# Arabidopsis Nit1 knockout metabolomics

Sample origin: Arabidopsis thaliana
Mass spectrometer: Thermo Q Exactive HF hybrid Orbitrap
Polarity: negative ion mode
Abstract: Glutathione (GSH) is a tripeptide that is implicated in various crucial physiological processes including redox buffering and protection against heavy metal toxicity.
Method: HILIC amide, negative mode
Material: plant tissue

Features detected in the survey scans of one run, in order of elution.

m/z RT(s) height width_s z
197.012 298 8.1e5 3 -
190.007 298 5.7e5 5 -
288.930 298 3.0e5 5 -
89.023 299 3.5e6 2 1
72.992 299 9.7e5 8 -
161.008 299 2.5e6 5 -
381.032 299 8.7e5 5 -
351.980 299 2.8e5 4 -
121.028 300 2.3e6 2 -
516.151 300 3.9e5 2 1
335.986 300 3.5e5 5 -
194.103 300 8.4e5 4 1
96.959 300 6.3e5 2 -
197.807 301 2.0e6 2 -
96.959 301 1.5e6 1 -
195.810 301 1.5e6 2 -
199.804 301 9.1e5 2 -
315.885 301 8.4e5 3 -
351.862 301 8.2e5 3 -
353.859 301 7.7e5 3 -
556.066 301 7.2e5 2 -
119.027 301 5.3e5 3 -
317.882 301 4.2e5 3 -
119.030 301 2.5e5 3 -
201.802 301 2.1e5 2 -
117.018 302 6.7e5 3 -
83.013 302 6.6e5 5 -
224.005 302 5.9e5 11 -
112.987 303 2.9e6 12 -
551.178 303 2.0e6 4 1
71.013 303 2.0e6 5 -
254.000 303 2.2e5 9 -
614.174 304 6.5e5 3 1
587.155 304 2.6e5 3 -
146.965 304 4.3e5 3 -
205.994 304 3.1e5 11 -
245.007 304 2.1e5 5 -
132.867 305 1.4e6 4 -
100.003 305 1.3e6 24 -
134.864 305 9.3e5 6 -
242.015 305 7.3e5 12 -
101.023 305 7.3e5 6 1
214.996 305 5.4e5 6 -
136.862 305 4.1e5 7 -
331.094 305 3.8e5 4 1
379.125 305 2.2e5 6 -
85.028 305 1.6e6 10 1
115.002 305 7.5e5 12 1
399.170 305 5.5e5 6 1
156.066 305 4.6e5 6 -
277.020 306 2.6e6 4 1
75.007 306 2.5e6 3 -
71.013 306 1.5e6 6 -
283.031 306 2.5e5 5 -
422.131 306 2.3e5 3 1
364.125 306 2.7e6 5 1
640.153 306 1.7e6 4 1
681.168 306 6.9e5 3 1
613.134 306 4.4e5 4 1
96.959 307 6.2e5 1 -
623.163 307 5.8e5 3 1
318.119 307 3.5e5 6 -
64.129 307 2.2e5 3 -
665.174 307 2.1e5 3 1
416.106 308 2.8e6 3 1
261.025 308 1.6e6 6 1
88.011 308 2.8e5 3 -
96.959 308 1.7e6 2 -
117.018 308 5.4e5 2 -
119.266 308 4.0e5 4 -
576.113 308 3.7e5 2 -
557.022 308 7.4e5 3 1
96.959 309 1.7e6 3 -
297.119 309 1.3e6 4 1
189.857 309 1.0e6 17 -
199.804 309 1.0e6 2 -
351.862 309 9.0e5 7 1
101.023 309 6.1e5 4 -
299.985 309 4.3e5 3 -
319.031 309 2.9e5 6 -
134.894 309 2.6e5 5 -
201.802 309 2.3e5 3 -
197.807 309 2.0e6 2 -
187.860 309 1.7e6 13 -
195.810 309 1.7e6 2 -
71.013 309 1.4e6 8 -
160.841 309 8.6e5 15 -
315.885 309 8.1e5 4 1
162.838 309 7.7e5 18 -
542.051 309 3.5e5 2 -
164.835 309 2.6e5 14 -
355.855 309 2.2e5 7 -
216.877 310 4.3e5 16 -
74.990 310 2.3e5 2 -
141.867 310 2.1e5 12 -
214.880 310 1.3e6 17 -
241.899 311 4.2e5 18 -
421.166 311 2.6e5 4 -
101.023 312 5.4e5 3 -
301.020 312 4.7e5 4 -
371.099 312 4.5e5 6 1
448.078 313 1.8e6 4 1
494.080 313 1.2e6 3 1
117.018 313 4.3e5 10 -
311.135 313 3.7e5 6 1
341.085 314 2.1e6 3 1
91.002 314 2.0e6 25 -
487.125 314 1.6e6 4 1
189.003 314 1.1e6 5 1
322.093 314 7.2e5 6 1
297.119 314 2.5e6 5 1
100.932 316 6.2e5 4 -
96.959 316 3.6e6 3 -
91.002 316 1.7e6 3 -
557.022 316 1.6e6 2 1
486.141 316 1.3e6 5 1
299.985 316 1.2e6 2 -
72.992 316 7.9e5 11 -
119.266 316 7.2e5 3 -
119.269 316 3.7e5 3 -
241.002 316 3.2e5 2 -
315.012 316 2.9e5 2 -
194.927 316 2.4e5 4 -
87.007 317 1.5e6 6 -
505.258 317 1.3e6 3 1
475.146 317 5.1e5 3 1
101.023 318 5.8e5 3 -
258.011 318 3.9e5 3 1
554.347 319 1.6e6 2 1
85.028 319 9.2e5 3 -
132.867 320 6.8e5 7 -
327.109 320 1.5e6 4 1
606.123 320 5.8e5 3 1
177.040 320 3.4e5 6 -
494.080 321 3.9e6 2 1
85.028 321 9.3e5 4 1
223.046 321 7.3e5 5 1
101.023 321 5.0e5 2 -
243.899 321 2.6e5 8 -
390.105 321 2.3e5 4 -
100.932 321 5.3e5 2 -
507.274 321 3.0e5 2 1
132.867 322 1.1e6 8 -
71.012 322 1.1e6 25 -
175.024 322 5.9e5 13 1
146.965 322 6.0e5 2 -
483.273 322 3.9e5 2 1
83.013 323 3.7e5 3 -
505.258 323 2.1e6 2 1
101.023 323 5.3e5 27 -
87.007 324 7.6e5 8 -
554.347 324 6.3e5 3 1
133.013 324 8.8e5 2 -
273.025 324 6.2e5 6 -
325.114 324 4.0e5 4 1
85.028 324 7.1e5 2 -
279.037 326 8.0e5 5 1
606.123 326 7.1e5 2 1
85.028 326 6.8e5 2 -
115.002 326 6.4e5 8 -
189.033 326 2.2e5 4 -
297.119 327 1.5e6 4 1
103.002 327 1.0e6 5 -
115.002 328 1.1e6 2 -
96.959 328 3.7e5 2 -
111.008 328 1.1e6 10 -
91.002 329 2.1e6 3 -
533.167 329 2.5e5 4 -
151.025 329 7.3e5 4 -
339.180 329 4.6e5 3 -
248.080 329 3.1e5 8 -
437.040 330 4.0e5 4 -
100.932 330 5.9e5 13 -
96.959 330 3.3e6 3 -
514.019 330 8.3e5 2 1
108.515 330 5.5e5 3 -
419.030 330 2.1e5 2 -
108.518 331 3.0e5 3 -
438.052 331 2.8e5 2 -
114.030 332 4.0e5 4 -
97.003 332 3.3e5 3 -
91.002 333 1.9e6 7 -
234.041 333 2.9e6 5 1
135.044 333 2.4e6 4 1
84.768 333 2.2e6 10 -
115.002 333 2.1e6 9 1
149.023 333 1.6e6 10 1
179.071 333 1.3e6 10 -
84.769 333 1.2e6 10 -
164.047 333 1.1e6 6 1
574.121 333 7.4e5 3 1
438.998 333 6.7e5 9 1
426.068 333 6.6e5 10 1
121.028 333 5.5e5 12 -
679.153 333 4.9e5 4 1
85.019 333 4.0e5 8 -
323.042 333 3.8e5 3 -
444.100 333 3.5e5 6 1
218.030 333 2.7e5 11 -
85.020 333 2.2e5 8 -
531.100 334 5.9e5 15 -
701.135 334 5.4e5 6 1
717.109 334 3.4e5 5 1
387.130 334 2.3e5 2 -
339.192 336 4.2e5 4 -
211.024 336 1.9e6 4 1
103.002 336 6.2e5 6 -
275.152 337 1.1e6 5 1
250.072 337 4.3e5 5 1
362.989 337 3.3e5 2 -
424.050 337 4.7e5 7 1
440.024 337 2.8e5 7 -
299.090 337 2.2e5 4 -
351.166 338 1.1e6 3 1
72.992 338 6.1e5 8 -
489.152 338 3.8e5 3 1
192.033 338 3.2e5 7 -
537.198 338 2.4e5 5 1
128.958 338 2.3e5 8 -
100.932 339 5.3e5 4 -
465.282 339 3.0e5 2 -
347.026 340 3.5e5 7 1
408.043 340 2.9e5 3 -
535.146 340 2.7e5 5 1
508.099 340 9.4e5 3 1
100.932 340 4.7e5 2 -
297.119 340 3.2e5 6 -
83.013 340 2.3e5 12 -
146.965 341 3.3e5 5 -
129.018 341 2.3e6 15 -
100.003 341 6.4e5 7 -
132.867 341 5.3e5 1 -
208.985 341 2.6e5 8 -
99.008 342 2.2e6 3 -
464.278 342 1.4e6 2 1
87.007 342 3.8e5 6 -
407.110 342 3.0e5 2 -
206.049 342 2.8e5 3 -
91.002 342 1.9e6 2 -
306.962 342 1.7e6 2 -
457.208 342 4.4e5 2 1
308.958 342 2.3e5 2 -
100.932 343 5.8e5 3 -
257.819 343 2.2e5 2 -
187.860 343 1.4e6 5 -
189.857 343 8.9e5 5 -
214.880 343 8.3e5 6 -
162.838 343 6.3e5 5 -
216.877 343 2.9e5 5 -
317.882 343 2.1e5 4 -
197.807 344 1.0e6 5 -
341.124 344 9.7e5 5 1
195.810 344 8.4e5 3 -
160.841 344 7.0e5 5 -
134.894 344 4.9e5 5 -
199.804 344 4.6e5 5 -
499.914 344 3.6e5 5 -
315.885 344 3.2e5 5 -
501.912 344 2.8e5 5 -
164.835 344 2.1e5 3 -
223.028 344 4.1e5 2 -
212.075 344 3.6e6 139 -
105.011 345 2.1e6 4 -
105.014 345 1.2e6 4 -
95.951 345 3.1e5 4 -
105.510 345 2.8e5 4 -
105.262 345 2.7e5 4 -
430.762 345 2.3e5 4 -
409.725 345 2.3e5 4 -
841.102 345 2.2e6 4 1
424.038 345 1.0e6 4 1
320.959 346 5.0e5 4 -
194.927 346 4.9e5 4 -
241.002 346 4.6e5 4 -
518.013 346 4.4e5 5 -
452.019 346 3.7e5 4 -
74.989 346 2.8e5 4 -
115.920 346 2.3e5 11 -
98.955 346 2.3e5 5 -
178.036 346 6.1e5 5 -
71.012 346 4.9e5 2 -
91.002 347 1.9e6 9 -
135.011 347 2.6e5 8 -
133.050 348 6.9e5 4 -
349.151 348 2.4e5 4 -
309.062 348 8.3e5 6 1
833.520 348 7.9e5 3 1
387.079 348 5.4e5 3 1
404.069 348 2.3e5 3 -
325.078 348 2.1e5 10 1
195.029 349 1.4e6 6 1
175.024 349 1.2e6 3 1
831.505 349 1.1e6 3 1
241.899 349 9.4e5 2 -
145.013 349 6.6e5 4 1
431.120 349 5.7e5 3 1
89.023 349 4.7e5 4 -
385.114 349 4.5e5 3 1
147.065 349 4.1e5 9 -
100.003 349 5.2e5 3 -
100.932 349 6.3e5 4 -
94.980 349 2.8e5 1 -
221.118 349 2.5e5 3 1
145.013 350 5.2e5 7 -
89.023 350 5.7e5 2 -
487.125 351 2.6e6 3 1
498.162 351 2.1e6 2 1
544.168 351 2.0e6 2 1
561.158 351 1.3e6 2 1
101.023 351 5.3e5 5 1
534.139 351 4.1e5 2 -
679.153 351 2.5e5 3 1
83.013 351 2.3e5 11 -
136.862 351 2.1e5 9 -
191.019 351 3.0e6 11 -
129.018 351 3.0e6 12 1
99.008 351 2.4e6 10 -
94.980 351 1.6e6 2 -
255.019 351 1.6e6 21 -
133.013 351 1.5e6 5 1
111.008 351 1.2e6 10 -
287.008 351 1.0e6 3 1
133.050 351 7.5e5 7 -
100.003 351 5.9e5 7 -
292.031 351 4.1e5 10 1
103.002 351 3.8e5 7 -
87.007 351 3.8e5 7 -
147.029 351 3.5e5 12 -
142.025 351 3.2e5 9 -
195.810 351 3.0e5 3 -
113.023 351 3.0e5 10 -
225.061 351 2.6e5 9 -
378.083 351 2.6e5 3 1
565.110 351 2.1e5 3 -
185.031 352 1.3e6 10 1
228.037 352 9.9e5 10 1
132.867 352 7.0e5 5 -
134.864 352 5.0e5 10 -
187.037 352 4.0e5 4 -
197.807 352 4.0e5 3 -
197.066 352 2.4e6 5 1
187.860 352 6.1e5 5 -
189.857 352 3.7e5 5 -
116.927 352 3.6e5 8 -
208.985 352 3.2e5 8 -
236.005 353 3.0e6 22 1
133.013 353 1.3e6 3 1
535.146 353 7.2e5 4 1
214.880 353 6.7e5 5 -
146.965 353 6.0e5 4 -
85.028 353 5.5e5 4 1
256.020 353 5.4e5 12 -
101.023 353 5.1e5 3 -
215.032 353 3.8e5 7 -
214.056 353 2.7e5 4 -
63.503 353 2.5e5 23 -
216.877 353 2.2e5 5 -
91.002 353 1.9e6 4 -
374.059 353 1.9e6 3 1
241.899 353 1.2e6 2 -
175.024 353 1.1e6 2 1
179.055 353 1.0e6 9 -
72.992 353 4.8e5 3 -
365.124 353 4.5e5 6 1
347.026 353 3.7e5 9 1
112.984 353 3.5e5 12 -
161.045 353 2.7e5 13 -
656.148 355 1.1e6 3 1
406.031 355 7.6e5 3 1
242.052 355 4.5e5 7 -
116.927 355 2.6e5 4 -
339.108 355 2.4e6 4 1
100.932 355 5.5e5 3 -
533.167 355 5.8e5 3 1
91.002 356 1.9e6 10 -
111.008 356 7.4e5 4 -
121.028 356 6.1e5 2 -
192.023 356 2.3e5 11 -
149.023 356 1.5e6 2 -
100.932 356 5.6e5 5 -
115.002 357 8.6e5 2 -
371.135 357 4.5e5 3 -
701.135 357 3.9e5 3 1
223.002 358 8.4e5 8 -
533.105 358 6.4e5 12 -
337.150 358 3.7e5 4 -
348.072 358 3.6e5 4 -
147.044 358 2.1e5 5 -
339.034 358 5.6e5 6 -
422.043 358 3.6e5 2 -
421.050 359 3.7e5 3 -
209.041 359 2.8e5 3 -
817.145 359 6.9e5 2 1
340.798 359 5.7e5 3 -
337.359 359 5.4e5 2 -
163.039 359 5.3e5 8 -
119.266 359 5.1e5 3 -
315.012 359 3.7e5 2 -
331.568 359 3.3e5 3 -
222.147 359 3.2e5 3 -
